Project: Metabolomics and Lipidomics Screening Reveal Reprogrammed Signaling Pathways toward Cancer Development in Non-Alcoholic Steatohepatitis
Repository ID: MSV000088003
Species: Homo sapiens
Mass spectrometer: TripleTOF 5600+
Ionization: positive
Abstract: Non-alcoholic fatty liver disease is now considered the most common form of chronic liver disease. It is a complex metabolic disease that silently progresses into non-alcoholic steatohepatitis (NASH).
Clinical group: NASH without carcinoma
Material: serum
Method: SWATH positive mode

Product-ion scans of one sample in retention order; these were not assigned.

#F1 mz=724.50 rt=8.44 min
mass=709.779, height=100.0
mass=701.791, height=86.6
mass=702.293, height=81.6
mass=710.282, height=70.2
mass=720.766, height=50.0
mass=712.781, height=38.7
mass=710.783, height=36.7
mass=702.795, height=32.8
mass=721.278, height=29.2
mass=713.282, height=29.2

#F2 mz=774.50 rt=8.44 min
mass=758.051, height=100.0
mass=758.383, height=90.5
mass=757.719, height=71.8
mass=758.721, height=41.3
mass=765.378, height=34.7
mass=752.315, height=27.7
mass=755.341, height=22.6
mass=752.815, height=20.7
mass=645.335, height=19.6
mass=770.701, height=19.5

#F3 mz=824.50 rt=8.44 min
mass=822.430, height=100.0
mass=801.401, height=14.8
mass=808.839, height=11.8
mass=800.920, height=11.3
mass=819.405, height=9.5
mass=813.691, height=8.3
mass=805.383, height=6.5
mass=645.329, height=6.1
mass=807.261, height=5.9
mass=805.895, height=5.5

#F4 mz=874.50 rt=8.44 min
mass=857.242, height=100.0
mass=861.412, height=73.3
mass=863.439, height=72.6
mass=860.386, height=70.4
mass=857.443, height=66.8
mass=857.041, height=64.7
mass=857.635, height=49.9
mass=864.438, height=48.6
mass=857.833, height=45.0
mass=856.842, height=38.8

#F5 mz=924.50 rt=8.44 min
mass=920.466, height=100.0
mass=921.460, height=59.2
mass=922.464, height=25.6
mass=912.932, height=22.6
mass=913.448, height=18.1
mass=920.261, height=15.3
mass=902.429, height=14.1
mass=915.353, height=13.6
mass=904.907, height=13.5
mass=915.787, height=12.5

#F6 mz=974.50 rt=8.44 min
mass=964.727, height=100.0
mass=964.475, height=76.2
mass=964.229, height=65.2
mass=964.982, height=48.9
mass=954.476, height=43.4
mass=954.225, height=43.3
mass=970.227, height=43.2
mass=965.233, height=40.7
mass=891.953, height=40.4
mass=954.733, height=40.0

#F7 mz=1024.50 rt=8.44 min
mass=1017.460, height=100.0
mass=1003.240, height=88.1
mass=1008.945, height=83.5
mass=1021.513, height=62.4
mass=1007.995, height=61.6
mass=1013.742, height=57.3
mass=1014.804, height=57.3
mass=998.777, height=56.8
mass=1007.486, height=53.1
mass=1019.202, height=53.0

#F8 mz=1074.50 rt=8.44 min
mass=1058.410, height=100.0
mass=1071.545, height=54.2
mass=1059.411, height=53.4
mass=1071.297, height=53.0
mass=1071.045, height=50.9
mass=1071.800, height=37.7
mass=1070.798, height=22.5
mass=1072.051, height=19.8
mass=1060.409, height=18.4
mass=1053.219, height=13.8

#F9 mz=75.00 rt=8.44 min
mass=59.053, height=100.0
mass=69.044, height=23.4
mass=55.054, height=13.7
mass=53.003, height=11.5
mass=72.080, height=10.4
mass=60.046, height=10.2
mass=61.033, height=8.2
mass=53.039, height=3.8
mass=61.041, height=2.7
mass=50.013, height=2.5

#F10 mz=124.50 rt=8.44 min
mass=118.086, height=100.0
mass=58.064, height=54.9
mass=70.065, height=22.4
mass=59.048, height=21.6
mass=59.072, height=21.5
mass=119.086, height=20.9
mass=121.028, height=16.2
mass=72.079, height=14.0
mass=84.079, height=12.0
mass=111.082, height=10.8

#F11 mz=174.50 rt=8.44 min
mass=162.111, height=100.0
mass=149.021, height=54.6
mass=157.092, height=39.7
mass=84.957, height=29.2
mass=135.041, height=27.6
mass=163.036, height=25.0
mass=135.096, height=24.3
mass=171.147, height=23.1
mass=128.061, height=22.5
mass=107.047, height=21.7

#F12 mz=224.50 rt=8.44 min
mass=149.022, height=100.0
mass=205.157, height=72.1
mass=220.183, height=49.0
mass=222.111, height=31.7
mass=165.052, height=31.1
mass=217.108, height=28.8
mass=129.067, height=26.6
mass=159.063, height=23.2
mass=91.052, height=18.7
mass=203.051, height=18.5

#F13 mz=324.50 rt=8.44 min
mass=307.115, height=100.0
mass=317.119, height=40.4
mass=301.134, height=33.5
mass=315.138, height=29.1
mass=311.201, height=28.9
mass=315.222, height=26.6
mass=321.131, height=25.1
mass=199.169, height=24.6
mass=303.161, height=24.4
mass=285.134, height=23.6

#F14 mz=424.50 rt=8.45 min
mass=411.718, height=100.0
mass=414.196, height=85.6
mass=285.132, height=85.4
mass=110.069, height=73.7
mass=421.233, height=66.4
mass=227.123, height=65.6
mass=409.186, height=65.2
mass=207.029, height=64.7
mass=415.199, height=64.4
mass=341.019, height=62.2

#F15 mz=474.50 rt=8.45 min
mass=445.119, height=100.0
mass=471.195, height=76.4
mass=341.021, height=65.2
mass=446.121, height=55.7
mass=429.090, height=55.0
mass=221.083, height=42.1
mass=453.345, height=34.1
mass=451.194, height=34.0
mass=369.126, height=26.4
mass=447.118, height=26.1

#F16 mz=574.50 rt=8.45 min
mass=564.361, height=100.0
mass=569.318, height=38.9
mass=565.366, height=36.1
mass=547.336, height=35.6
mass=569.230, height=22.5
mass=560.184, height=19.2
mass=539.925, height=15.0
mass=542.308, height=14.5
mass=539.596, height=13.4
mass=133.086, height=13.4

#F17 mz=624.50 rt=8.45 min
mass=610.187, height=100.0
mass=611.183, height=61.8
mass=355.069, height=44.1
mass=612.186, height=39.0
mass=604.355, height=36.1
mass=619.489, height=34.1
mass=619.328, height=31.6
mass=356.074, height=23.4
mass=445.256, height=23.3
mass=603.798, height=22.8

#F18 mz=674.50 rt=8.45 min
mass=489.232, height=100.0
mass=669.311, height=82.3
mass=418.193, height=55.5
mass=632.221, height=50.8
mass=289.149, height=49.6
mass=602.315, height=41.4
mass=670.313, height=34.8
mass=653.332, height=33.3
mass=175.108, height=31.0
mass=460.164, height=28.6

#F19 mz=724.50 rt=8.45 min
mass=701.794, height=100.0
mass=709.780, height=94.8
mass=702.295, height=89.5
mass=710.283, height=73.4
mass=720.771, height=56.1
mass=712.789, height=42.2
mass=721.270, height=36.1
mass=710.779, height=35.6
mass=713.286, height=34.4
mass=702.795, height=32.3

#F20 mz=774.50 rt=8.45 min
mass=758.051, height=100.0
mass=758.392, height=86.8
mass=757.721, height=67.1
mass=758.723, height=39.5
mass=755.853, height=35.9
mass=765.375, height=33.3
mass=771.356, height=27.8
mass=772.356, height=23.7
mass=655.396, height=22.3
mass=263.141, height=21.9

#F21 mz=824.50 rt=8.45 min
mass=822.427, height=100.0
mass=808.833, height=16.7
mass=809.346, height=15.9
mass=800.918, height=13.9
mass=819.830, height=10.4
mass=801.411, height=10.3
mass=821.163, height=8.4
mass=822.345, height=8.4
mass=820.384, height=7.4
mass=819.391, height=7.4

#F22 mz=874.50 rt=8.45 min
mass=863.447, height=100.0
mass=857.239, height=89.3
mass=857.036, height=75.9
mass=860.386, height=74.4
mass=857.435, height=72.3
mass=861.405, height=70.6
mass=864.441, height=70.2
mass=857.636, height=65.7
mass=861.632, height=49.2
mass=869.226, height=37.2

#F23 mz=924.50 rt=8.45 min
mass=920.457, height=100.0
mass=921.461, height=63.5
mass=922.455, height=31.8
mass=910.383, height=20.3
mass=912.390, height=8.9
mass=911.385, height=8.4
mass=913.423, height=7.0
mass=902.199, height=6.7
mass=910.230, height=6.5
mass=907.275, height=6.2

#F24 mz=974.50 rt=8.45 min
mass=964.479, height=100.0
mass=964.985, height=50.5
mass=964.735, height=46.7
mass=964.235, height=45.5
mass=954.476, height=36.1
mass=974.488, height=27.6
mass=961.173, height=26.7
mass=961.502, height=26.2
mass=965.485, height=22.5
mass=963.464, height=21.7

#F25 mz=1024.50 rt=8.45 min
mass=1001.454, height=100.0
mass=1009.428, height=77.3
mass=1014.484, height=74.7
mass=1017.451, height=69.6
mass=1003.516, height=66.8
mass=1004.037, height=66.6
mass=1018.476, height=64.7
mass=1024.487, height=62.3
mass=1022.231, height=59.3
mass=1021.537, height=56.8

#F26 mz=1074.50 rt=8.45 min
mass=1058.411, height=100.0
mass=1059.411, height=70.9
mass=1071.544, height=50.2
mass=1071.040, height=46.0
mass=1071.297, height=44.8
mass=1071.795, height=39.7
mass=1070.792, height=27.7
mass=1072.042, height=26.2
mass=1060.405, height=26.0
mass=1072.300, height=10.7

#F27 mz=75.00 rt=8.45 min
mass=59.049, height=100.0
mass=69.044, height=14.3
mass=53.001, height=13.2
mass=60.048, height=12.0
mass=61.035, height=10.8
mass=55.053, height=8.6
mass=60.080, height=7.0
mass=53.039, height=6.9
mass=70.062, height=2.9
mass=57.028, height=2.6

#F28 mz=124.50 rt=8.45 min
mass=118.083, height=100.0
mass=58.065, height=81.5
mass=59.048, height=35.1
mass=121.028, height=20.2
mass=65.037, height=19.6
mass=59.073, height=15.7
mass=72.081, height=13.5
mass=70.064, height=13.0
mass=73.064, height=10.4
mass=100.078, height=10.2

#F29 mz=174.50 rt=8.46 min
mass=162.112, height=100.0
mass=149.024, height=75.3
mass=135.044, height=66.3
mass=163.116, height=31.6
mass=157.092, height=31.1
mass=84.960, height=30.1
mass=133.068, height=27.9
mass=79.054, height=27.0
mass=107.050, height=25.0
mass=163.038, height=24.5

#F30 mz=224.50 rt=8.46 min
mass=149.023, height=100.0
mass=205.160, height=50.2
mass=159.065, height=44.8
mass=165.055, height=35.1
mass=220.181, height=28.3
mass=219.173, height=26.5
mass=91.056, height=25.8
mass=177.131, height=23.2
mass=177.058, height=22.8
mass=207.116, height=22.3

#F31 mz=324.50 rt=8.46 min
mass=307.112, height=100.0
mass=301.140, height=69.2
mass=273.122, height=50.0
mass=319.146, height=34.5
mass=133.084, height=28.8
mass=315.131, height=26.8
mass=112.893, height=26.1
mass=274.112, height=25.8
mass=227.116, height=21.9
mass=114.891, height=21.3

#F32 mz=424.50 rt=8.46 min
mass=411.721, height=100.0
mass=412.221, height=53.1
mass=257.138, height=51.6
mass=227.132, height=49.4
mass=413.238, height=48.3
mass=110.072, height=45.7
mass=405.188, height=42.3
mass=285.142, height=42.2
mass=414.194, height=41.8
mass=403.159, height=41.3

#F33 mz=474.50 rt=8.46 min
mass=341.019, height=100.0
mass=445.124, height=72.6
mass=471.197, height=64.9
mass=429.090, height=59.4
mass=453.347, height=58.9
mass=221.086, height=44.8
mass=369.123, height=39.6
mass=453.210, height=38.3
mass=342.021, height=35.5
mass=295.104, height=33.3

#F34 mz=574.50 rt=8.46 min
mass=564.355, height=100.0
mass=547.333, height=40.7
mass=569.317, height=34.8
mass=565.360, height=32.5
mass=539.590, height=23.2
mass=540.268, height=21.4
mass=552.185, height=18.7
mass=539.925, height=18.1
mass=548.324, height=13.9
mass=544.259, height=13.8

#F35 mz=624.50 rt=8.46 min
mass=610.182, height=100.0
mass=611.179, height=64.6
mass=355.069, height=52.8
mass=604.356, height=52.8
mass=619.499, height=43.6
mass=612.178, height=36.3
mass=619.331, height=34.5
mass=608.390, height=32.2
mass=445.250, height=28.9
mass=587.325, height=26.7

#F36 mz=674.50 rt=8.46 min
mass=489.231, height=100.0
mass=669.308, height=80.9
mass=418.193, height=61.2
mass=289.149, height=56.5
mass=602.312, height=53.0
mass=632.213, height=42.7
mass=175.109, height=36.2
mass=490.230, height=28.9
mass=653.327, height=27.8
mass=670.313, height=27.6

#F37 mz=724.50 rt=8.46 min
mass=709.778, height=100.0
mass=701.791, height=88.4
mass=702.294, height=81.1
mass=710.279, height=76.0
mass=720.769, height=46.3
mass=712.781, height=41.0
mass=710.782, height=36.5
mass=721.272, height=35.7
mass=713.285, height=32.7
mass=702.789, height=30.7

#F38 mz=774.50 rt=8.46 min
mass=758.053, height=100.0
mass=757.718, height=91.4
mass=758.386, height=76.2
mass=758.722, height=42.1
mass=765.382, height=26.7
mass=755.348, height=23.0
mass=759.847, height=22.8
mass=771.341, height=22.6
mass=752.312, height=21.6
mass=772.369, height=20.6

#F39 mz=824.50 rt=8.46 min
mass=822.429, height=100.0
mass=800.907, height=14.2
mass=808.834, height=13.3
mass=801.410, height=12.7
mass=802.437, height=11.0
mass=809.845, height=9.4
mass=809.333, height=8.8
mass=820.461, height=8.4
mass=811.895, height=8.1
mass=805.915, height=7.3

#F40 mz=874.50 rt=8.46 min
mass=863.451, height=100.0
mass=864.441, height=75.0
mass=857.241, height=58.5
mass=857.440, height=52.2
mass=857.041, height=47.9
mass=860.393, height=44.2
mass=857.645, height=36.6
mass=861.425, height=35.6
mass=856.839, height=23.7
mass=861.827, height=22.0

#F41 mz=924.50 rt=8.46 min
mass=920.465, height=100.0
mass=921.467, height=62.2
mass=922.475, height=19.7
mass=910.380, height=6.7
mass=901.405, height=4.0
mass=902.425, height=3.1
mass=921.232, height=2.9
mass=907.421, height=2.5
mass=912.379, height=2.4
mass=909.050, height=2.2

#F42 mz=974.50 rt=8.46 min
mass=958.407, height=100.0
mass=964.729, height=95.1
mass=964.481, height=84.9
mass=964.979, height=51.9
mass=954.222, height=51.4
mass=964.227, height=50.5
mass=963.402, height=46.9
mass=954.475, height=45.4
mass=965.480, height=42.9
mass=965.232, height=40.1

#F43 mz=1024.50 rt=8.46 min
mass=1017.436, height=100.0
mass=1005.481, height=79.3
mass=1000.945, height=68.1
mass=1001.469, height=64.3
mass=1008.482, height=62.7
mass=1001.376, height=54.9
mass=1011.221, height=50.0
mass=1020.433, height=46.4
mass=1004.483, height=46.0
mass=1007.973, height=44.0

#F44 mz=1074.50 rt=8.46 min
mass=1058.406, height=100.0
mass=1059.406, height=62.5
mass=1071.295, height=49.7
mass=1071.543, height=48.8
mass=1071.037, height=40.3
mass=1071.792, height=26.3
mass=1060.404, height=21.9
mass=1070.784, height=20.7
mass=1072.041, height=15.4
mass=1066.875, height=12.2

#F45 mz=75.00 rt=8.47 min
mass=59.050, height=100.0
mass=69.044, height=19.7
mass=61.038, height=18.2
mass=53.037, height=10.0
mass=60.078, height=7.1
mass=70.062, height=6.0
mass=53.003, height=5.2
mass=51.023, height=4.1
mass=50.013, height=4.0
mass=58.066, height=3.4

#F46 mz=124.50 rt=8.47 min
mass=118.086, height=100.0
mass=58.065, height=29.1
mass=59.050, height=22.8
mass=73.065, height=17.4
mass=70.066, height=15.0
mass=72.082, height=12.4
mass=59.072, height=11.9
mass=114.070, height=11.6
mass=121.030, height=10.7
mass=116.073, height=8.8

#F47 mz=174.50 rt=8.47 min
mass=162.113, height=100.0
mass=135.045, height=74.9
mass=149.026, height=67.1
mass=91.054, height=42.7
mass=105.070, height=40.8
mass=150.028, height=40.8
mass=132.076, height=40.7
mass=103.045, height=38.1
mass=115.058, height=37.3
mass=70.066, height=34.5

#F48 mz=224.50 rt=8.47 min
mass=149.023, height=100.0
mass=205.161, height=64.5
mass=159.068, height=36.3
mass=220.181, height=30.3
mass=217.105, height=26.4
mass=177.053, height=25.5
mass=165.054, height=24.6
mass=203.056, height=24.3
mass=173.082, height=21.4
mass=183.100, height=18.0

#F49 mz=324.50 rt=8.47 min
mass=301.143, height=100.0
mass=273.123, height=79.4
mass=307.114, height=69.6
mass=59.058, height=50.6
mass=201.112, height=50.3
mass=319.152, height=50.1
mass=274.129, height=50.0
mass=149.025, height=49.9
mass=315.131, height=46.3
mass=133.086, height=44.5

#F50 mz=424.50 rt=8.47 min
mass=411.720, height=100.0
mass=412.220, height=67.7
mass=285.137, height=63.4
mass=221.088, height=52.2
mass=399.260, height=48.5
mass=257.142, height=44.2
mass=120.080, height=42.3
mass=419.147, height=41.9
mass=207.033, height=36.3
mass=403.162, height=36.2

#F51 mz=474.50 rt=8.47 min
mass=341.020, height=100.0
mass=445.120, height=76.6
mass=263.139, height=64.5
mass=429.091, height=59.3
mass=471.207, height=58.6
mass=446.119, height=57.8
mass=221.085, height=54.6
mass=342.018, height=51.0
mass=460.738, height=49.3
mass=453.345, height=46.6

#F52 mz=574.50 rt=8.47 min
mass=564.357, height=100.0
mass=569.314, height=59.4
mass=547.328, height=39.8
mass=565.364, height=26.5
mass=489.228, height=15.7
mass=289.150, height=13.7
mass=539.582, height=12.5
mass=554.270, height=11.2
mass=561.379, height=10.9
mass=563.425, height=9.9

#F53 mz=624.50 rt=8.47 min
mass=610.182, height=100.0
mass=608.387, height=88.5
mass=611.187, height=68.8
mass=355.072, height=62.1
mass=609.282, height=61.3
mass=608.766, height=55.2
mass=612.180, height=50.3
mass=597.769, height=46.8
mass=616.752, height=42.6
mass=489.231, height=42.1

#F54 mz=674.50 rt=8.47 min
mass=489.232, height=100.0
mass=669.310, height=81.2
mass=418.196, height=63.9
mass=289.152, height=56.6
mass=602.311, height=52.8
mass=632.233, height=47.8
mass=653.338, height=36.5
mass=670.302, height=33.3
mass=175.108, height=29.8
mass=460.161, height=28.7

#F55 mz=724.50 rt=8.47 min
mass=701.790, height=100.0
mass=709.782, height=82.5
mass=710.280, height=74.9
mass=702.293, height=74.2
mass=720.770, height=63.5
mass=712.782, height=61.4
mass=710.779, height=57.7
mass=645.329, height=46.5
mass=702.797, height=38.8
mass=721.272, height=36.5

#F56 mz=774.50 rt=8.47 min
mass=758.380, height=100.0
mass=758.047, height=97.5
mass=757.710, height=71.7
mass=758.718, height=39.6
mass=752.302, height=24.5
mass=768.838, height=22.2
mass=765.370, height=20.0
mass=762.221, height=19.9
mass=765.717, height=19.6
mass=766.358, height=19.6

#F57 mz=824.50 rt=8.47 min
mass=822.428, height=100.0
mass=800.912, height=23.1
mass=808.829, height=16.7
mass=801.411, height=12.7
mass=800.678, height=11.6
mass=820.376, height=9.7
mass=805.910, height=9.1
mass=809.322, height=8.5
mass=800.426, height=7.6
mass=811.902, height=7.5

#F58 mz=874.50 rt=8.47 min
mass=863.451, height=100.0
mass=864.447, height=56.7
mass=857.236, height=38.5
mass=861.419, height=36.2
mass=857.029, height=32.8
mass=860.384, height=25.8
mass=857.437, height=25.0
mass=865.451, height=20.6
mass=856.831, height=18.5
mass=861.826, height=18.2

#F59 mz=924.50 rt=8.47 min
mass=920.466, height=100.0
mass=921.470, height=58.7
mass=922.474, height=19.1
mass=910.367, height=5.4
mass=902.419, height=2.6
mass=905.440, height=2.6

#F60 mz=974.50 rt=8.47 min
mass=958.414, height=100.0
mass=959.418, height=63.2
mass=964.734, height=52.4
mass=960.435, height=48.8
mass=964.484, height=47.4
mass=964.228, height=39.9
mass=966.356, height=30.5
mass=954.221, height=30.3
mass=961.500, height=29.4
mass=965.480, height=26.4

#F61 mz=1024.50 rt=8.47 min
mass=1021.440, height=100.0
mass=1020.433, height=95.9
mass=1000.942, height=71.9
mass=1002.508, height=60.5
mass=1010.446, height=57.2
mass=1017.454, height=57.2
mass=1009.019, height=56.8
mass=1008.500, height=55.1
mass=1004.018, height=53.0
mass=1020.512, height=51.7

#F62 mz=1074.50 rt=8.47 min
mass=1058.406, height=100.0
mass=1059.410, height=68.8
mass=1071.540, height=46.7
mass=1071.289, height=46.0
mass=1071.035, height=31.9
mass=1060.408, height=29.5
mass=1071.793, height=28.5
mass=1072.038, height=20.0
mass=1070.787, height=17.8
mass=1066.891, height=12.1

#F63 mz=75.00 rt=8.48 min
mass=59.052, height=100.0
mass=69.045, height=12.1
mass=60.047, height=10.9
mass=70.064, height=10.8
mass=61.032, height=10.5
mass=53.003, height=10.2
mass=72.045, height=10.0
mass=72.080, height=5.9
mass=60.080, height=5.8
mass=51.021, height=3.5

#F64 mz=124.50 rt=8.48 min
mass=118.086, height=100.0
mass=58.064, height=82.3
mass=59.048, height=40.8
mass=70.064, height=39.8
mass=59.072, height=28.7
mass=65.037, height=24.0
mass=73.065, height=23.3
mass=77.038, height=20.2
mass=122.095, height=17.4
mass=93.058, height=15.5

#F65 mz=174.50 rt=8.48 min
mass=162.115, height=100.0
mass=149.023, height=98.1
mass=135.045, height=75.1
mass=157.096, height=51.4
mass=91.055, height=47.3
mass=133.065, height=39.9
mass=163.041, height=39.3
mass=70.065, height=37.5
mass=117.071, height=33.3
mass=105.069, height=33.2

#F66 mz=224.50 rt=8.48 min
mass=205.157, height=100.0
mass=149.021, height=57.4
mass=220.179, height=35.2
mass=165.054, height=24.3
mass=77.037, height=21.9
mass=159.064, height=20.5
mass=219.174, height=20.3
mass=173.080, height=18.0
mass=203.142, height=16.2
mass=155.094, height=16.2

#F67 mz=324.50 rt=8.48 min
mass=307.114, height=100.0
mass=301.139, height=73.5
mass=315.130, height=41.9
mass=273.124, height=39.8
mass=319.148, height=28.3
mass=317.114, height=28.3
mass=289.155, height=26.1
mass=177.112, height=25.6
mass=287.132, height=25.2
mass=314.159, height=23.8

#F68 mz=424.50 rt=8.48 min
mass=110.070, height=100.0
mass=411.722, height=93.9
mass=285.136, height=86.6
mass=414.200, height=81.6
mass=227.132, height=67.9
mass=267.153, height=62.4
mass=257.143, height=52.1
mass=221.085, height=49.2
mass=120.081, height=48.7
mass=295.108, height=46.2

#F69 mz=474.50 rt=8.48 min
mass=445.115, height=100.0
mass=341.017, height=91.3
mass=263.137, height=70.0
mass=221.082, height=58.5
mass=429.084, height=58.3
mass=460.738, height=57.6
mass=472.220, height=51.4
mass=471.196, height=46.2
mass=453.339, height=44.1
mass=451.196, height=43.1

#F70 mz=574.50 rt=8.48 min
mass=489.229, height=100.0
mass=289.149, height=56.2
mass=564.356, height=48.7
mass=418.196, height=45.2
mass=175.106, height=34.2
mass=490.229, height=34.1
mass=569.292, height=32.6
mass=446.149, height=29.2
mass=547.331, height=29.1
mass=565.354, height=28.1

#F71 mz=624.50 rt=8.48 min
mass=608.388, height=100.0
mass=489.231, height=84.9
mass=608.761, height=82.9
mass=597.770, height=80.4
mass=610.187, height=79.1
mass=616.745, height=77.1
mass=609.262, height=71.7
mass=617.253, height=59.8
mass=613.346, height=54.4
mass=598.275, height=49.5

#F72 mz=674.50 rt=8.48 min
mass=489.232, height=100.0
mass=669.303, height=83.9
mass=418.193, height=55.9
mass=289.150, height=52.7
mass=655.276, height=49.6
mass=602.312, height=43.6
mass=655.780, height=40.6
mass=653.334, height=36.9
mass=632.214, height=35.1
mass=670.300, height=30.7

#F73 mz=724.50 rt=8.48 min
mass=709.781, height=100.0
mass=701.793, height=97.0
mass=702.294, height=84.7
mass=710.282, height=71.7
mass=720.763, height=60.8
mass=713.284, height=50.6
mass=645.328, height=45.2
mass=721.272, height=43.0
mass=712.780, height=42.6
mass=710.782, height=41.2

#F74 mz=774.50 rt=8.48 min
mass=758.052, height=100.0
mass=758.385, height=85.7
mass=757.716, height=84.9
mass=758.715, height=57.4
mass=765.377, height=37.3
mass=771.361, height=31.6
mass=752.306, height=30.1
mass=759.219, height=29.7
mass=263.138, height=27.8
mass=769.714, height=25.7

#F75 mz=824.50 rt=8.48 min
mass=822.433, height=100.0
mass=800.910, height=23.4
mass=809.332, height=16.4
mass=801.411, height=13.8
mass=808.840, height=12.6
mass=800.672, height=12.2
mass=801.898, height=8.1
mass=800.421, height=7.7
mass=810.671, height=7.5
mass=801.177, height=7.4

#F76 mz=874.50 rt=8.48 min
mass=863.457, height=100.0
mass=864.460, height=80.0
mass=857.242, height=34.0
mass=861.430, height=33.1
mass=857.042, height=29.7
mass=857.445, height=27.0
mass=856.840, height=22.9
mass=860.389, height=22.9
mass=857.641, height=22.0
mass=865.440, height=20.3

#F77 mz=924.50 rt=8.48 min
mass=920.465, height=100.0
mass=921.467, height=57.9
mass=922.471, height=21.9
mass=910.376, height=3.7
mass=906.394, height=3.7
mass=907.404, height=2.9
mass=911.393, height=2.5
mass=905.265, height=2.2

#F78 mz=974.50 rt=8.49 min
mass=958.414, height=100.0
mass=959.407, height=85.6
mass=960.411, height=51.4
mass=966.344, height=38.9
mass=964.473, height=29.1
mass=964.725, height=27.8
mass=963.428, height=27.8
mass=965.447, height=23.4
mass=964.990, height=22.8
mass=967.342, height=22.4

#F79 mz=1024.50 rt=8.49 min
mass=1020.425, height=100.0
mass=1021.429, height=58.8
mass=1002.447, height=21.9
mass=1009.831, height=19.5
mass=1022.410, height=19.2
mass=1013.490, height=15.0
mass=1004.538, height=14.9
mass=1022.495, height=13.9
mass=1020.265, height=13.9
mass=1014.144, height=12.6

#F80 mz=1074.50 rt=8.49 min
mass=1058.416, height=100.0
mass=1059.411, height=80.3
mass=1071.294, height=52.0
mass=1071.542, height=39.3
mass=1071.048, height=38.9
mass=1060.418, height=29.6
mass=1071.794, height=29.3
mass=1070.796, height=22.8
mass=1072.045, height=21.5
mass=1066.550, height=14.7

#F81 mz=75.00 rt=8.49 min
mass=59.051, height=100.0
mass=69.046, height=10.1
mass=60.048, height=9.4
mass=53.003, height=8.6
mass=61.037, height=8.5
mass=55.056, height=4.4
mass=56.046, height=4.1
mass=57.059, height=3.9
mass=72.080, height=3.2
mass=60.080, height=2.9

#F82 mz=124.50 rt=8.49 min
mass=118.088, height=100.0
mass=58.066, height=74.0
mass=59.050, height=29.6
mass=70.067, height=23.2
mass=59.072, height=20.8
mass=121.032, height=20.7
mass=65.039, height=20.1
mass=120.082, height=15.3
mass=73.066, height=12.7
mass=117.073, height=12.6

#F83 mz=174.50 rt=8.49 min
mass=162.114, height=100.0
mass=149.025, height=84.1
mass=135.045, height=49.2
mass=105.069, height=32.4
mass=107.048, height=29.6
mass=145.072, height=29.2
mass=163.042, height=28.5
mass=135.105, height=25.9
mass=123.120, height=25.5
mass=163.097, height=23.9

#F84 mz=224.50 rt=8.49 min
mass=149.022, height=100.0
mass=205.158, height=87.8
mass=159.063, height=58.0
mass=220.182, height=39.6
mass=165.056, height=38.4
mass=217.106, height=36.3
mass=79.053, height=34.2
mass=93.068, height=32.0
mass=203.143, height=26.5
mass=177.051, height=25.6

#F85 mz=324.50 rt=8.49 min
mass=307.113, height=100.0
mass=319.155, height=43.8
mass=301.142, height=40.3
mass=321.130, height=36.0
mass=315.134, height=29.5
mass=303.168, height=28.9
mass=305.156, height=22.2
mass=273.126, height=21.6
mass=263.157, height=21.2
mass=317.113, height=21.1

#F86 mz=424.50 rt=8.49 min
mass=412.219, height=100.0
mass=413.243, height=92.3
mass=285.135, height=89.7
mass=257.138, height=81.2
mass=411.719, height=78.9
mass=227.136, height=73.4
mass=110.069, height=71.0
mass=399.258, height=63.3
mass=409.182, height=58.8
mass=421.155, height=58.6

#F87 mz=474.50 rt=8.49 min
mass=341.020, height=100.0
mass=445.117, height=78.8
mass=429.085, height=67.9
mass=263.140, height=63.1
mass=460.734, height=53.7
mass=453.338, height=47.9
mass=221.081, height=44.9
mass=471.725, height=41.7
mass=342.021, height=38.5
mass=471.189, height=38.1

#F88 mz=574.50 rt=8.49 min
mass=489.232, height=100.0
mass=418.195, height=62.2
mass=289.152, height=55.6
mass=564.364, height=55.2
mass=175.109, height=34.4
mass=428.142, height=27.0
mass=547.333, height=26.2
mass=446.153, height=26.1
mass=490.240, height=22.2
mass=419.201, height=21.5

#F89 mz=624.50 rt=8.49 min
mass=597.769, height=100.0
mass=608.764, height=99.3
mass=489.230, height=91.9
mass=616.746, height=86.3
mass=598.272, height=73.1
mass=609.264, height=67.5
mass=608.387, height=64.6
mass=418.194, height=60.7
mass=617.247, height=60.2
mass=610.184, height=57.7

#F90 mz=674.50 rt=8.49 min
mass=489.229, height=100.0
mass=655.281, height=95.6
mass=655.782, height=66.1
mass=289.150, height=63.6
mass=666.273, height=58.5
mass=418.194, height=54.0
mass=602.315, height=49.1
mass=666.774, height=39.6
mass=669.309, height=39.2
mass=656.284, height=37.3

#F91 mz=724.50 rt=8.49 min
mass=701.792, height=100.0
mass=709.777, height=99.1
mass=702.290, height=74.3
mass=710.279, height=69.5
mass=710.786, height=53.2
mass=721.265, height=49.4
mass=720.767, height=49.2
mass=702.786, height=38.0
mass=712.788, height=36.3
mass=713.290, height=30.0

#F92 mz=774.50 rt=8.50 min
mass=758.048, height=100.0
mass=758.382, height=65.2
mass=757.720, height=64.1
mass=763.739, height=46.2
mass=771.356, height=43.4
mass=758.716, height=40.2
mass=769.369, height=39.9
mass=759.856, height=33.6
mass=765.372, height=33.3
mass=759.358, height=32.2

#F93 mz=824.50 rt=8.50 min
mass=822.433, height=100.0
mass=821.334, height=28.3
mass=800.913, height=23.7
mass=800.671, height=19.7
mass=801.404, height=13.3
mass=808.833, height=12.3
mass=810.393, height=10.9
mass=810.933, height=8.8
mass=817.192, height=8.7
mass=802.411, height=8.5

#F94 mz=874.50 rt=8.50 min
mass=863.462, height=100.0
mass=864.460, height=62.2
mass=860.389, height=30.8
mass=857.243, height=22.6
mass=867.295, height=20.5
mass=865.454, height=19.2
mass=857.040, height=18.8
mass=857.433, height=17.3
mass=851.322, height=16.1
mass=861.639, height=12.8

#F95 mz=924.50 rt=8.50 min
mass=920.461, height=100.0
mass=921.454, height=77.3
mass=922.454, height=29.2
mass=910.375, height=3.9
mass=906.386, height=2.6
mass=907.418, height=2.2

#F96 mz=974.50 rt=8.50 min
mass=959.395, height=100.0
mass=960.393, height=55.3
mass=958.420, height=34.3
mass=961.378, height=27.1
mass=966.341, height=26.5
mass=964.465, height=16.4
mass=963.403, height=11.1
mass=962.405, height=10.1
mass=967.346, height=9.0
mass=964.984, height=8.8

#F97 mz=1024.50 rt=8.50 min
mass=1021.410, height=100.0
mass=1020.424, height=62.9
mass=1022.443, height=35.7
mass=1002.407, height=24.7
mass=980.414, height=21.8
mass=1018.507, height=18.6
mass=1004.306, height=18.1
mass=1003.388, height=14.6
mass=1020.265, height=14.3
mass=1015.526, height=14.1

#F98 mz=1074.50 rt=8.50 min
mass=1058.408, height=100.0
mass=1051.480, height=96.2
mass=1059.409, height=64.1
mass=1050.473, height=48.7
mass=1071.296, height=35.8
mass=1071.550, height=34.9
mass=1052.479, height=34.3
mass=1071.047, height=31.5
mass=1072.459, height=30.6
mass=1060.417, height=30.0

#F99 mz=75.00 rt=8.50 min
mass=59.050, height=100.0
mass=69.045, height=45.2
mass=53.003, height=16.1
mass=61.042, height=11.3
mass=60.056, height=7.0
mass=70.064, height=5.9
mass=53.039, height=4.4
mass=73.066, height=3.9
mass=72.081, height=3.4
mass=55.055, height=3.4

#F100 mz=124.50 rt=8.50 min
mass=118.086, height=100.0
mass=58.065, height=51.3
mass=70.064, height=21.9
mass=59.049, height=21.4
mass=59.072, height=12.3
mass=121.029, height=11.8
mass=65.037, height=11.1
mass=73.062, height=9.8
mass=119.087, height=9.3
mass=91.053, height=7.2
